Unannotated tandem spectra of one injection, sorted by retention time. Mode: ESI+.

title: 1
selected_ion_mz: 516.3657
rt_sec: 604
masses: [89.0592, 184.0755, 516.3640]
heights: [5, 5, 100]

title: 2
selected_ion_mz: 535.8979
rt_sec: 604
masses: [185.0402, 203.0534, 282.2729, 289.1615, 365.1047, 366.1071, 533.3400]
heights: [13, 11, 15, 13, 100, 19, 13]

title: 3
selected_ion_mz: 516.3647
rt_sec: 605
masses: [89.0579, 184.0726, 505.3376, 516.3624]
heights: [4, 3, 5, 100]

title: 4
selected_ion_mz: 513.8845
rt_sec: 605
masses: [510.5876]
heights: [100]

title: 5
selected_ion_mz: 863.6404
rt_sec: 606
masses: [184.0746, 252.2701, 264.2691, 265.2707, 282.2795, 502.5012, 520.5102, 521.5129, 603.5415, 808.5781, 809.5964, 844.6132, 845.6204, 863.6435]
heights: [13, 3, 36, 6, 7, 6, 28, 10, 2, 5, 3, 4, 3, 100]

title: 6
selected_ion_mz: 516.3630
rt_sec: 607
masses: [177.1131, 184.0726, 516.3644]
heights: [3, 3, 100]

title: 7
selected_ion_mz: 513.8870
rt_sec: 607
masses: [510.5763]
heights: [100]

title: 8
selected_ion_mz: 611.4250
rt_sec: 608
masses: [609.3823, 611.4236]
heights: [4, 100]

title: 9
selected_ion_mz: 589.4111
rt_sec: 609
masses: [203.0561, 289.1642, 333.1874, 365.1039, 505.3476, 558.0194, 587.5523, 589.4106]
heights: [2, 4, 5, 4, 3, 5, 6, 100]

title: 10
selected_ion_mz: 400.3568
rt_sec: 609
masses: [103.0531, 130.0643, 133.9728, 148.0749, 184.0724, 264.2689, 265.2733, 283.2594, 400.3586]
heights: [7, 30, 5, 40, 24, 6, 7, 6, 100]

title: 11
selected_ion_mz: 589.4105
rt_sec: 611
masses: [203.0533, 333.1871, 365.1053, 558.0196, 587.5430, 589.4095]
heights: [4, 6, 9, 8, 9, 100]

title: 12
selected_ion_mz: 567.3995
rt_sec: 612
masses: [117.0905, 282.2799, 289.1502, 310.3115, 564.3842, 564.6124, 567.3967]
heights: [2, 4, 2, 3, 3, 2, 100]

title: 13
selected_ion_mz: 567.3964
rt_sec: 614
masses: [117.0900, 282.2770, 289.1657, 310.3128, 345.1824, 365.1076, 563.3735, 564.3745, 567.3977]
heights: [2, 3, 2, 5, 2, 3, 3, 2, 100]

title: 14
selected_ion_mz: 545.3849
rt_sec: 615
masses: [545.3825, 545.8829]
heights: [100, 55]

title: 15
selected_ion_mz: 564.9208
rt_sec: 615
masses: [133.0899, 282.2795, 310.3082, 365.1043, 377.2091, 563.3462, 563.3804]
heights: [47, 100, 75, 83, 37, 37, 68]

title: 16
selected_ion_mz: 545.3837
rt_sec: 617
masses: [365.1058, 545.3840]
heights: [2, 100]

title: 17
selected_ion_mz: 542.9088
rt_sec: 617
masses: [499.2714, 505.3335]
heights: [91, 100]

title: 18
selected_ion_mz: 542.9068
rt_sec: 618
masses: [365.1010, 499.2717]
heights: [100, 64]

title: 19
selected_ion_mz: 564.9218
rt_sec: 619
masses: [282.2748, 310.3116, 327.3378, 563.3793]
heights: [100, 71, 40, 60]

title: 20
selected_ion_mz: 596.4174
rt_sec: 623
masses: [85.1026, 89.0587, 365.1054, 596.4177]
heights: [3, 3, 9, 100]

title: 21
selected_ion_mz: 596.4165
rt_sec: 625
masses: [365.1060, 596.4184]
heights: [5, 100]

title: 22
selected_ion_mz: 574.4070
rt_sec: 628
masses: [365.1107, 571.0443, 572.0306, 574.4055]
heights: [4, 4, 6, 100]

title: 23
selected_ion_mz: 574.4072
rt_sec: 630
masses: [505.3398, 563.3721, 571.0549, 571.3806, 572.0346, 574.4059]
heights: [3, 3, 5, 5, 4, 100]

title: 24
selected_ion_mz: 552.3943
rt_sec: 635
masses: [203.0561, 365.1104, 494.5728, 550.6277, 552.3911]
heights: [4, 9, 4, 31, 100]

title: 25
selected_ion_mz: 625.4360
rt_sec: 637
masses: [477.9892, 540.0065, 558.0166, 622.0289, 623.0314]
heights: [4, 11, 4, 100, 23]

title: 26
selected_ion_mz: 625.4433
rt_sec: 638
masses: [477.9884, 540.0060, 558.0165, 622.0287, 623.0326]
heights: [4, 11, 4, 100, 23]

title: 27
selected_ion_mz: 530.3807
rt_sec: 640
masses: [203.0518, 365.1047, 366.1086, 530.3783]
heights: [41, 100, 13, 44]

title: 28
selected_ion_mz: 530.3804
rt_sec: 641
masses: [185.0382, 203.0507, 365.1041, 366.1083, 530.3784]
heights: [12, 31, 100, 7, 40]

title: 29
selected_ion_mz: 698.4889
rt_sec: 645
masses: [185.0430, 203.0514, 365.1043, 366.1078, 575.5116, 577.5165, 578.5231, 599.4841, 600.5054, 603.5325, 695.5074, 698.4869]
heights: [11, 11, 100, 10, 9, 15, 6, 5, 6, 13, 5, 60]

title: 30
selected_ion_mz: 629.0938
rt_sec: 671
masses: [175.1326, 365.1050, 629.0937]
heights: [5, 24, 100]

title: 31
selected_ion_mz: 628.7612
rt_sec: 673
masses: [154.0566, 365.1060, 467.3044, 628.7597]
heights: [7, 21, 5, 100]

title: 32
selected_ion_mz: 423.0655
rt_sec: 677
masses: [185.0446, 203.0512, 204.0531, 321.1434, 365.1054, 366.1087, 421.2359]
heights: [11, 64, 7, 5, 100, 12, 5]

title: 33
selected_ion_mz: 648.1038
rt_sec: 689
masses: [203.0497, 365.1084, 366.1117, 475.2784, 481.3130, 621.4149, 632.0797, 645.5011, 646.4621, 648.1033]
heights: [6, 26, 4, 4, 4, 4, 4, 5, 6, 100]

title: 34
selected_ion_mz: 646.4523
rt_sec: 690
masses: [80.9475, 351.2351, 365.1068, 394.2346, 643.4366, 644.4205, 646.4602]
heights: [12, 10, 100, 10, 11, 11, 14]

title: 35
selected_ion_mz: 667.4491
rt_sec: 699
masses: [136.0465, 365.1057, 366.1063, 648.4348, 664.4430, 665.4243, 667.4477]
heights: [5, 22, 5, 4, 7, 7, 100]

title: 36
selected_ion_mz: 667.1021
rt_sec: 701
masses: [365.1058, 394.7459, 423.2661, 651.7678, 652.0934, 663.4692, 664.4359, 667.1049]
heights: [35, 6, 5, 10, 5, 7, 8, 100]

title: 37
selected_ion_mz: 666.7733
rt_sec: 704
masses: [311.2894, 365.1047, 475.2830, 651.4474, 664.4393, 664.9494, 666.7701]
heights: [10, 44, 9, 11, 11, 10, 100]

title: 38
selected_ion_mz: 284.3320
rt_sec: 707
masses: [116.9719, 201.0536, 210.8879, 220.8679, 228.8969, 246.9029, 284.3318]
heights: [5, 12, 5, 8, 13, 4, 100]

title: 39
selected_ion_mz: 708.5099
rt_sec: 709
masses: [365.1063, 439.2060, 495.2671, 496.2691, 497.2771, 551.3284, 552.3316, 553.3339, 607.3915, 608.3948, 609.3986, 663.4533, 664.4589, 665.4553]
heights: [21, 11, 66, 21, 6, 95, 43, 7, 100, 48, 8, 96, 45, 10]

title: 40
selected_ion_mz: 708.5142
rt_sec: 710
masses: [365.1050, 439.2065, 495.2656, 496.2713, 551.3287, 552.3358, 553.3370, 607.3909, 608.3953, 663.3699, 663.4552, 664.4576, 665.4607, 708.5045]
heights: [32, 11, 100, 30, 100, 33, 7, 98, 41, 7, 82, 38, 9, 7]

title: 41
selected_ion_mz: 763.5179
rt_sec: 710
masses: [101.0710, 102.0729, 184.0747, 365.1077]
heights: [100, 5, 20, 14]

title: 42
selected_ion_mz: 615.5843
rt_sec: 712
masses: [135.0045, 203.0515, 365.1092, 615.5817]
heights: [5, 3, 8, 100]

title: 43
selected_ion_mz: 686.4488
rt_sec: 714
masses: [365.1082, 417.2479, 475.2840, 539.8532, 649.4089, 671.1211, 671.4572, 684.4288, 686.4487]
heights: [7, 3, 3, 3, 3, 7, 3, 4, 100]

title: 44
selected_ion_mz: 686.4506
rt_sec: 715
masses: [365.1129, 452.7889, 533.3310, 592.3973, 615.4974, 670.7776, 671.4456, 684.4426, 686.4491]
heights: [6, 4, 5, 3, 3, 5, 5, 3, 100]

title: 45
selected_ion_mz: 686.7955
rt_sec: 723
masses: [365.1090, 615.4916, 616.5063, 621.4131, 683.5475, 684.4441, 684.4963, 686.7999]
heights: [15, 12, 15, 6, 6, 8, 6, 100]

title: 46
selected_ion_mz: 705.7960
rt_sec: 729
masses: [337.2068, 365.1065, 394.2458, 452.2942, 641.5123, 642.5133, 690.4638, 703.5429, 705.8005]
heights: [9, 39, 6, 7, 100, 28, 10, 5, 96]

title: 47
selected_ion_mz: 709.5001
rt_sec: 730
masses: [339.2884, 365.1096, 366.1091, 640.5621, 641.5124, 642.4526, 642.5134, 643.5108, 705.8023, 706.1351, 706.4744, 706.8042, 707.1479, 707.4963]
heights: [4, 20, 6, 4, 100, 4, 44, 7, 26, 52, 30, 14, 4, 5]

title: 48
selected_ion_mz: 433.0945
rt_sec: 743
masses: [185.0414, 203.0521, 204.0558, 311.2986, 365.1058, 366.1112, 430.3213, 431.3018]
heights: [21, 52, 5, 8, 100, 16, 6, 7]

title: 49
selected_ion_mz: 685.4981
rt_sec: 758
masses: [365.1082, 617.5131, 618.5222, 619.5158, 682.5743, 683.4457]
heights: [6, 100, 37, 8, 3, 5]

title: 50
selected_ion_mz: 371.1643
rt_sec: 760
masses: [132.9882, 324.3265, 325.3320, 326.3379, 368.4262, 369.4290, 371.1631]
heights: [3, 33, 11, 5, 100, 43, 4]

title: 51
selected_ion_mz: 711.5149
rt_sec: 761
masses: [90.9757, 365.1078, 366.1156, 643.5267, 644.4445, 644.5305, 645.5352, 708.4944, 708.9666]
heights: [7, 19, 4, 100, 4, 52, 17, 4, 6]

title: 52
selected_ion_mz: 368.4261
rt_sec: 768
masses: [203.0512, 324.3274, 325.3299, 326.3333, 368.4255]
heights: [1, 20, 7, 1, 100]

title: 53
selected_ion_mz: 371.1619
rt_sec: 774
masses: [324.3270, 325.3282, 368.4261, 369.3930, 369.4301]
heights: [38, 9, 100, 11, 39]

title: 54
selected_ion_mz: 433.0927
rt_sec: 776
masses: [184.9818, 185.0410, 186.0478, 203.0531, 204.0553, 365.1050, 366.1101, 430.3195, 431.2662]
heights: [4, 18, 4, 36, 5, 100, 16, 5, 4]

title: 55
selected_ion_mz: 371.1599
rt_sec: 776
masses: [324.3272, 325.3293, 368.4266, 369.3895, 369.4300]
heights: [28, 7, 100, 7, 43]

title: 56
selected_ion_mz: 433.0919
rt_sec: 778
masses: [158.9651, 185.0419, 203.0512, 311.2884, 365.1076, 366.1088, 367.1070]
heights: [4, 16, 27, 5, 100, 10, 5]

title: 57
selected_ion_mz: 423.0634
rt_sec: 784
masses: [185.0412, 203.0527, 204.0540, 365.1061, 366.1098, 421.2258]
heights: [28, 64, 5, 100, 18, 5]

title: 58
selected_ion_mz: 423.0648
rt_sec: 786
masses: [185.0414, 203.0535, 204.0596, 365.1065, 366.1083]
heights: [19, 55, 3, 100, 14]

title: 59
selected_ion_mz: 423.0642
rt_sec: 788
masses: [185.0414, 203.0525, 365.1061, 366.1083]
heights: [25, 73, 100, 9]

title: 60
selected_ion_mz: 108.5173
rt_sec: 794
masses: [57.9367, 88.0021, 97.0094, 99.9467, 101.9481, 102.9561, 106.0141]
heights: [60, 26, 38, 100, 39, 36, 24]

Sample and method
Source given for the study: food metagenome
Mass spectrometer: maXis
Preparation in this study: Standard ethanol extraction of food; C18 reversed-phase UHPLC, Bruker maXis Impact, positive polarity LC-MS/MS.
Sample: material: Bagel; method: C18 RP-UHPLC, maXis Impact, positive LC-MS/MS; extract: ethanol
Title: GFOP - Food - Plate13 complex
